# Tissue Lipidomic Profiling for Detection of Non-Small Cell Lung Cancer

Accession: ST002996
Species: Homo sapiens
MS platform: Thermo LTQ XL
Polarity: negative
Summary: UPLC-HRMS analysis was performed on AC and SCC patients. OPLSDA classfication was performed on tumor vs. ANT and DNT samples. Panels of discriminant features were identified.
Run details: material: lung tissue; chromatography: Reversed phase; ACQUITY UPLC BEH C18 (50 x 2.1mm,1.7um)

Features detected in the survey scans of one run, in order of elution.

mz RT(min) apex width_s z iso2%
230.0310 9.55 3.2e4 16 - -
884.5353 9.57 7.1e4 44 - -
1124.7310 9.57 5.9e4 29 - -
505.3313 9.57 5.2e4 30 - -
818.6210 9.57 4.7e4 13 - -
221.1535 9.57 4.6e4 10 - -
458.4208 9.57 4.3e4 34 - -
308.0981 9.57 4.0e4 24 - -
117.0541 9.57 3.3e4 15 - -
188.9929 9.57 2.6e4 9 - -
772.5494 9.59 5.4e5 48 - -
797.4575 9.59 7.3e4 24 - -
1143.2342 9.59 5.5e4 21 - -
812.5796 9.59 3.9e4 15 - -
1169.7527 9.59 3.8e4 7 - -
950.5989 9.59 3.7e4 23 - -
532.9247 9.59 3.6e4 16 - -
311.2222 9.59 3.2e4 28 - -
849.5857 9.59 3.2e4 20 - -
154.0131 9.59 2.9e4 9 - -
194.0195 9.60 3.6e4 13 - -
909.5480 9.60 3.6e4 37 - -
162.9811 9.60 3.5e4 19 - -
965.1934 9.60 3.4e4 15 1 -
468.1349 9.60 3.3e4 27 - -
777.9566 9.62 6.3e4 12 - -
1156.2402 9.62 5.7e4 9 - -
109.0027 9.62 3.3e4 15 - -
193.0857 9.62 2.6e4 12 - -
140.0103 9.64 5.6e4 69 - -
481.3314 9.64 4.6e4 43 - -
223.0098 9.64 4.2e4 9 - -
125.0228 9.64 4.2e4 30 - -
879.5945 9.64 3.5e4 35 - -
209.1172 9.64 3.4e4 9 - -
143.0337 9.64 3.4e4 13 - -
121.0279 9.66 2.7e5 35 - -
904.6190 9.66 4.7e4 10 1 58
912.5658 9.66 4.4e4 16 - -
757.5573 9.66 4.4e4 23 - -
945.5066 9.66 3.4e4 9 - -
179.0448 9.66 3.0e4 28 - -
730.5709 9.66 2.7e4 10 - -
858.5209 9.68 5.0e4 38 - -
232.9306 9.68 4.4e4 8 - -
158.9771 9.68 2.8e4 10 - -
782.5665 9.68 2.7e4 19 - -
209.0655 9.68 2.7e4 6 - -
846.5468 9.68 2.6e4 6 - -
309.1720 9.68 2.5e4 14 - -
648.9120 9.68 2.4e4 21 - -
773.5568 9.70 9.0e4 13 - -
423.3261 9.70 5.3e4 41 - -
783.9468 9.70 4.3e4 7 - -
207.0036 9.70 3.0e4 16 - -
133.9980 9.72 5.3e5 6 - -
173.0083 9.72 5.3e4 21 - -
157.0493 9.72 5.0e4 17 - -
142.0395 9.72 3.2e4 37 - -
176.9608 9.72 3.0e4 6 - -
144.0552 9.72 2.8e4 23 - -
762.9428 9.74 4.4e5 22 2 -
676.5269 9.74 9.1e4 28 - -
1157.7511 9.74 7.4e4 15 - -
1143.7358 9.74 6.0e4 31 - -
131.0698 9.74 4.6e4 261 - -
166.0141 9.74 3.9e4 14 - -
869.6445 9.74 3.4e4 13 - -
138.0082 9.74 3.0e4 10 - -
157.0140 9.74 2.8e4 23 - -
703.5427 9.76 2.2e5 41 - -
1176.7602 9.76 1.0e5 24 1 31
870.6652 9.76 5.0e4 19 - -
127.9973 9.76 3.7e4 32 - -
215.1277 9.76 3.5e4 29 - -
769.6178 9.76 2.9e4 12 - -
204.0038 9.78 6.8e4 58 - -
134.8930 9.78 5.1e4 36 - -
221.1536 9.78 3.9e4 13 - -
169.0500 9.78 3.2e4 30 - -
231.0149 9.78 2.9e4 16 - -
761.5335 9.80 1.4e5 67 - -
1156.7477 9.80 8.8e4 32 - -
1144.2403 9.80 8.2e4 9 - -
1158.2519 9.80 4.3e4 14 - -
127.0133 9.80 4.2e4 36 - -
101.0227 9.80 4.2e4 26 - -
140.0239 9.80 3.5e4 21 - -
285.2063 9.80 3.0e4 14 - -
850.6171 9.82 5.6e4 15 - -
1144.7428 9.82 5.2e4 17 - -
135.9694 9.82 5.1e4 50 - -
163.0245 9.82 4.1e4 17 - -
1155.2664 9.82 3.2e4 9 - -
875.5813 9.84 4.8e4 13 - -
219.0147 9.84 3.5e4 14 - -
692.4464 9.84 3.2e4 9 - -
199.0963 9.84 3.1e4 13 - -
180.0050 9.84 2.7e4 23 - -
728.5516 9.86 3.7e5 55 - -
